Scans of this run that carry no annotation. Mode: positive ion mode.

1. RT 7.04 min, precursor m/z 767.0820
Top [>70%]: [626.5218]
High [30-70%]: [625.5214]
Mid [10-30%]: [184.0746 185.0741 186.0779 625.5500 627.5328]
Low [<10%]: [187.0833 339.2910 339.2995 495.3575 627.5695 723.4874 724.4899]

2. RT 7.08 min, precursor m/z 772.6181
Top [>70%]: [631.5549]
Mid [10-30%]: [629.5491 630.5526]
Low [<10%]: [184.0732]

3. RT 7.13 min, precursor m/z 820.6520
Top [>70%]: [679.5651]
Mid [10-30%]: [762.5983]
Low [<10%]: [184.0737 393.3361]

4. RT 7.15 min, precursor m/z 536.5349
Top [>70%]: [536.5289]
High [30-70%]: [265.2722]
Mid [10-30%]: [264.2692 266.2745]
Low [<10%]: [252.2610 253.2698 254.2703 270.2747 281.0494 282.2768 283.2807 284.2852 506.5264 518.5237]

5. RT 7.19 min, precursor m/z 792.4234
Top [>70%]: [184.0732]
High [30-70%]: [185.0764 186.0777]
Mid [10-30%]: [187.0801 651.5314]
Low [<10%]: [790.0909]

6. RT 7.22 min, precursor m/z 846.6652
Top [>70%]: [788.6153]
Mid [10-30%]: [184.0730 705.5757 846.6625]

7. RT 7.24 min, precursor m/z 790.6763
Top [>70%]: [184.0726]
High [30-70%]: [185.0755]
Mid [10-30%]: [186.0772 788.0978]
Low [<10%]: [86.0976 124.9999 525.3732 605.5489]

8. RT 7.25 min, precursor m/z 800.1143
Top [>70%]: [184.0720 788.6122 789.6166]
High [30-70%]: [603.5312]
Mid [10-30%]: [339.2892 658.5744 659.5771]
Low [<10%]: [621.5367 656.5688 657.5765 751.5159 752.5289 782.6364 790.6177]

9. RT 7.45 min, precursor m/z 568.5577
Top [>70%]: [550.5421]
Mid [10-30%]: [264.2679 265.2708 266.2742 568.5524]
Low [<10%]: [236.2374 237.2407 285.2407 286.2452 312.2631 313.2736 314.2771 340.2917 532.5325]

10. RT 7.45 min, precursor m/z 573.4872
Top [>70%]: [538.4905]
Mid [10-30%]: [285.2431 286.2456 299.2610 300.2603 313.2751 314.2776 327.2887 328.2934]
Low [<10%]: [537.4974 556.4950]

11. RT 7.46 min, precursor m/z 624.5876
Top [>70%]: [353.2696]
High [30-70%]: [547.4721]
Mid [10-30%]: [325.2379 381.3004 589.5084 624.5946]
Low [<10%]: [59.0632 219.2109 237.2231 326.2786 339.2812 607.5101]

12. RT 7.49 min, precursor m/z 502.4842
Top [>70%]: [283.2629]
Mid [10-30%]: [345.2991 485.4518 502.4834]

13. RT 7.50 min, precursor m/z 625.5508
Top [>70%]: [353.2690 354.2705]
High [30-70%]: [548.4700]
Mid [10-30%]: [381.3010 382.3018]
Low [<10%]: [59.0635 237.2225 238.2235 325.2361 326.2348 327.2532 547.4720 590.5107 608.5145]

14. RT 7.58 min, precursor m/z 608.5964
Top [>70%]: [496.2655 552.3306]
High [30-70%]: [339.2879 573.4907]
Mid [10-30%]: [309.2449 313.2736 341.3006 439.2025 440.2043 495.2659]
Low [<10%]: [384.1459 551.3222 591.4948 608.6019]

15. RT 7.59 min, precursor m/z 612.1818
Top [>70%]: [577.5081]
High [30-70%]: [340.2928]
Mid [10-30%]: [311.2576 312.2613 313.2661 339.2885 341.2954 576.5043]
Low [<10%]: [314.2765 315.2805 338.2750 575.5034 595.5179 612.1824]

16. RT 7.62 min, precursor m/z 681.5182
Top [>70%]: [664.4554]
High [30-70%]: [608.3942]
Mid [10-30%]: [496.2693 552.3325]
Low [<10%]: [439.2039 440.2080 495.2663 551.3275 607.3900 663.4464]

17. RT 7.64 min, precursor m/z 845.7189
Top [>70%]: [787.6683]
High [30-70%]: [845.7083]
Mid [10-30%]: [184.0730]
Low [<10%]: [660.6000 666.6445 828.6864]

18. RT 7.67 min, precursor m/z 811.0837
Top [>70%]: [627.5876 751.5805]
High [30-70%]: [184.0737 669.5924 670.5916 752.5708]
Mid [10-30%]: [630.6129]
Low [<10%]: [605.5916 627.5337 628.5554 628.5859 648.6240 750.5526 808.5807]

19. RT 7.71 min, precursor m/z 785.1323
Top [>70%]: [184.0729]
High [30-70%]: [643.5626 644.5731]
Mid [10-30%]: [604.5930]
Low [<10%]: [185.0772 355.3022 356.3214 495.2578 600.5219 622.6037 622.6243 623.6349 644.5408 644.6093]

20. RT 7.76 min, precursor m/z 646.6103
Top [>70%]: [646.6057]
High [30-70%]: [628.5950]
Mid [10-30%]: [264.2680]
Low [<10%]: [252.2707 265.2761 280.2865 282.2830 315.2806 329.3264 610.5959 616.6050 616.6339 628.5275 641.5054]

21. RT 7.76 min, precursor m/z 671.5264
Top [>70%]: [149.0237]
High [30-70%]: [389.2670 393.3690 653.5189 653.6284]
Mid [10-30%]: [167.0345 265.2610 279.1666 393.3876 603.4854 653.6055]
Low [<10%]: [247.2397 261.1508 415.3093]

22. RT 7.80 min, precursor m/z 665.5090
Top [>70%]: [665.5042]
Mid [10-30%]: [609.3957]
Low [<10%]: [59.0625 440.2066 495.2636 496.2706 497.2748 552.3339 553.3353 608.3967 630.5234 630.5527 647.6164 648.5477]

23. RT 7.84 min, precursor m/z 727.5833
Top [>70%]: [727.5892]
High [30-70%]: [667.4789]
Mid [10-30%]: [59.0635 295.1963 607.4581 686.4479]
Low [<10%]: [313.2866 607.4930 608.4453 627.5642 629.5682 645.5049 668.4772 710.6077]

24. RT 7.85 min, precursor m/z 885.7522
Top [>70%]: [827.6981]
Mid [10-30%]: [184.0720 885.7471]
Low [<10%]: [317.1232 607.4642 657.5828 700.6179 798.5975 825.6454 826.5940 827.7625 868.6774]

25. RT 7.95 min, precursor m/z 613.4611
Top [>70%]: [578.5194]
High [30-70%]: [313.2727 314.2762 339.2877 340.2916]
Mid [10-30%]: [577.5175 596.5302]
Low [<10%]: [239.2368 240.2402 265.2521 266.2561 312.2646 342.3079 580.1015]

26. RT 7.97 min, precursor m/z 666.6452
Top [>70%]: [648.6266]
High [30-70%]: [340.2917 341.2954 342.2972 631.5464 649.5552]
Mid [10-30%]: [264.2671 339.2864 343.3003 365.2942 366.2971 551.5054 630.6147]
Low [<10%]: [610.4073]

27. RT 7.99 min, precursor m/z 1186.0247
Top [>70%]: [617.5098]
High [30-70%]: [591.4971 1186.0253]
Low [<10%]: [616.5629]

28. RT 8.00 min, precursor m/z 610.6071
Top [>70%]: [575.5019]
High [30-70%]: [311.2561 339.2903]
Mid [10-30%]: [313.2745 341.2999 593.5166 610.6000]
Low [<10%]: [270.2370 337.2635 577.5214 577.5411 592.5614 592.6012 593.4874]

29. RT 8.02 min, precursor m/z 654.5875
Top [>70%]: [354.2722 382.3005 383.3042 577.5076]
High [30-70%]: [353.2679 355.2747 381.3011]
Mid [10-30%]: [576.5045 637.5278]
Low [<10%]: [59.0626 356.2867 619.5344 636.6232 643.5273]

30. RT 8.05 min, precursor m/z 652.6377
Top [>70%]: [381.3007]
High [30-70%]: [353.2695 575.5037]
Mid [10-30%]: [355.2844]
Low [<10%]: [135.1175 219.2106 237.2209 265.2513 339.2903 379.2849 547.4694 617.5374 634.6174 635.5248]

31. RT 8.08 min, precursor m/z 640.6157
Top [>70%]: [605.5403]
High [30-70%]: [339.2896 340.2932 341.2960]
Mid [10-30%]: [623.5519]
Low [<10%]: [266.2563 314.2782 603.5352 604.5394]

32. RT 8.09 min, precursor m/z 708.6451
Top [>70%]: [708.6472]
High [30-70%]: [88.1124]
Low [<10%]: [88.0785 184.0721 322.2134 339.2841 495.2496 551.3167 602.5837 607.4062 648.4745 648.4950 663.4495 706.4124]

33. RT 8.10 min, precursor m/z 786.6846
Top [>70%]: [184.0733 624.6291]
High [30-70%]: [606.6162]

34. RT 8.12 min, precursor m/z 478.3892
Top [>70%]: [88.1126 478.3885]
High [30-70%]: [427.8267]
Low [<10%]: [167.9924 418.8149 427.3310 461.2805]

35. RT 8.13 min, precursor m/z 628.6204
Top [>70%]: [593.5409]
High [30-70%]: [262.2532]
Mid [10-30%]: [327.2898 328.2936 329.2956 339.2903 340.2932 341.2967 610.5903]
Low [<10%]: [250.2527 264.2680 280.2628 598.5929 611.5514]

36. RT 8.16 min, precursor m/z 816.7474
Top [>70%]: [184.0733]
High [30-70%]: [185.0759]
Mid [10-30%]: [798.6926 814.0958]
Low [<10%]: [86.0978 125.0002]

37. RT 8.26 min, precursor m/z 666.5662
Top [>70%]: [631.5564]
Mid [10-30%]: [340.2934 341.2990 367.2874 381.3014 648.6288 649.5670]
Low [<10%]: [314.2777 339.2886 342.3090 393.3245 395.3148 589.5180 630.5500]

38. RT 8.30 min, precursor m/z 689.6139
Top [>70%]: [341.3043 342.3076]
High [30-70%]: [672.5660]
Mid [10-30%]: [313.2497 314.2555 387.2905 388.2930 654.5511]
Low [<10%]: [295.2408 296.2462 339.2888 340.2952 391.3157 673.5709]

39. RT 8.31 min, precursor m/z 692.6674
Top [>70%]: [657.5738 675.5838]
High [30-70%]: [339.2892 340.2935 392.3247 393.3285]
Mid [10-30%]: [341.2965 391.3195]
Low [<10%]: [300.2763 317.2829 318.2872 319.2918 414.2702 577.5185]

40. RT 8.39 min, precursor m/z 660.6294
Top [>70%]: [642.6169]
High [30-70%]: [660.6207]
Mid [10-30%]: [276.2676 624.6054]
Low [<10%]: [262.2531 264.2694 294.2790 600.5014]

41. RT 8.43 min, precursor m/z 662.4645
Top [>70%]: [644.6259]
High [30-70%]: [339.2907 341.3075 627.5350 645.5441]
Mid [10-30%]: [363.2910 644.5794]
Low [<10%]: [191.1766 263.2549 264.2731 271.2457 277.2758 278.2793 280.2598]

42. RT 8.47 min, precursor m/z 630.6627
Top [>70%]: [264.2685]
High [30-70%]: [282.2795 612.6078]
Mid [10-30%]: [252.2688 600.6081]
Low [<10%]: [236.2363 366.3748 595.5577 628.6044]

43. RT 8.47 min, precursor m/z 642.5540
Top [>70%]: [607.5573]
Mid [10-30%]: [339.2909 340.2939 341.3007 342.3094 343.3128]
Low [<10%]: [605.5500 606.5524 625.5664]

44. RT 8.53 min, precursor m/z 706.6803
Top [>70%]: [706.6738]
High [30-70%]: [381.2985]
Mid [10-30%]: [59.0629 407.3135 629.5466]
Low [<10%]: [184.0729 265.2521 353.2660 409.3298 435.3431 601.5184 630.6206 671.5818 689.5717]

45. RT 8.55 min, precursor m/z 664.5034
Top [>70%]: [341.3049]
Mid [10-30%]: [289.2527 363.2897 629.5508 646.6404 647.5609]
Low [<10%]: [205.1939 271.2418 278.2839 279.2874 496.2678 552.3290 608.3956]

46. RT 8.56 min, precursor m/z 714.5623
Top [>70%]: [714.5624]
Mid [10-30%]: [415.2851 443.3143 575.5038]
Low [<10%]: [105.0347 179.0649 219.2126 265.2484 339.2896 417.2940 441.3008 631.6281 697.5515 697.5816]

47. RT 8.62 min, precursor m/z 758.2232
Top [>70%]: [758.2166]
Mid [10-30%]: [281.0509 503.1068]
Low [<10%]: [147.0646 184.0738 221.0851 295.0997 341.0165 355.0675 355.0840 415.0357 415.0575 429.0923 617.6192]

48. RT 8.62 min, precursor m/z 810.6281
Top [>70%]: [521.4536]
High [30-70%]: [547.4695 549.4832 775.6785 793.6871]
Mid [10-30%]: [184.0732 363.2905 448.3519 493.4249 519.4370 575.4990 669.6172 751.5266]
Low [<10%]: [627.5323]

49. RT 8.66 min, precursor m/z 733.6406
Top [>70%]: [184.0724]
High [30-70%]: [59.0634 698.5980]
Mid [10-30%]: [185.0754 353.2692 381.2996 382.3066 434.3380 436.3500 592.5256 632.6280 632.6519 656.5641 716.5851]

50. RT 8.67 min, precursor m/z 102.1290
Top [>70%]: [102.1283]
High [30-70%]: [60.0469]
Mid [10-30%]: [60.0838]
Low [<10%]: [57.0763 58.0684 61.0662 67.9906 72.0818 74.0986 84.0824]

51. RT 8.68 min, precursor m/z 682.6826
Top [>70%]: [647.5868 682.6752]
High [30-70%]: [665.4625]
Mid [10-30%]: [340.2921 382.3373 383.3182 619.6177 665.5936]
Low [<10%]: [59.0634 339.2885 341.2997 381.3021 605.5487 609.3965]

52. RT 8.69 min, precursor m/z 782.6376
Top [>70%]: [577.5170]
High [30-70%]: [523.4691 549.4855 641.6246 723.4924]
Mid [10-30%]: [184.0709 493.4262 495.4397 509.4198 521.4554 537.4474 565.4834 599.4985 765.6594]

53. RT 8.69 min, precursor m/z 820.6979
Top [>70%]: [820.7020]
Mid [10-30%]: [521.4201 535.4571 547.4667 549.4498]
Low [<10%]: [548.4729 561.4828 573.4808 575.4922 577.4825 760.6176 762.5975 785.6646 803.6678]

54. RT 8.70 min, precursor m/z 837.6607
Top [>70%]: [837.6619]
Mid [10-30%]: [548.4748 802.6968]
Low [<10%]: [519.4374 520.4442 521.4578 522.4614 547.4714 550.4860 574.4913 575.5026 576.5078 652.5363 820.7106]

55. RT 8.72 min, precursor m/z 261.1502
Top [>70%]: [98.9766]
High [30-70%]: [99.9788 140.0052]
Mid [10-30%]: [54.9890 141.0383 158.9879 159.0244 159.9950 160.0312 200.0276 200.0591]
Low [<10%]: [158.9968]

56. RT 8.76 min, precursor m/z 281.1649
Top [>70%]: [150.0270 151.0282]
High [30-70%]: [149.0228]
Mid [10-30%]: [206.0889 207.0928 281.1663]
Low [<10%]: [121.0292 122.0333 123.0340 205.0845]

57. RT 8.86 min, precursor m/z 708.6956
Top [>70%]: [409.3308]
High [30-70%]: [381.2998 603.5327]
Mid [10-30%]: [437.3617 575.5013 631.5643]
Low [<10%]: [59.0632 265.2518 463.3777 465.3939 521.4524 547.4710 632.6346 691.5838]

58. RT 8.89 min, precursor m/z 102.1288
Top [>70%]: [60.0473 102.1280]
Mid [10-30%]: [60.0839]
Low [<10%]: [57.0732 58.0679 74.0982]

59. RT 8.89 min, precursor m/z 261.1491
Top [>70%]: [98.9765]
Mid [10-30%]: [99.9869 109.0818 140.0009 158.9957 201.0148 226.1881 243.1768]
Low [<10%]: [140.0151 160.0003 201.0645 244.1815]

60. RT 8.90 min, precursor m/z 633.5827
Top [>70%]: [264.2685 265.2722]
High [30-70%]: [615.6257]
Mid [10-30%]: [252.2678 282.2790 283.2823 603.6255]
Low [<10%]: [253.2721 368.3900 369.3911 631.6157]

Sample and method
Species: Homo sapiens
Genotype: non-targeting shRNA control
Medium: delipidated serum DMEM
Strain: HuH-7_Lok
Dose: 200 µM oleate for 24 h
Material: HuH-7_Lok liver cell line cells
Treatment: BSA-oleate
Title: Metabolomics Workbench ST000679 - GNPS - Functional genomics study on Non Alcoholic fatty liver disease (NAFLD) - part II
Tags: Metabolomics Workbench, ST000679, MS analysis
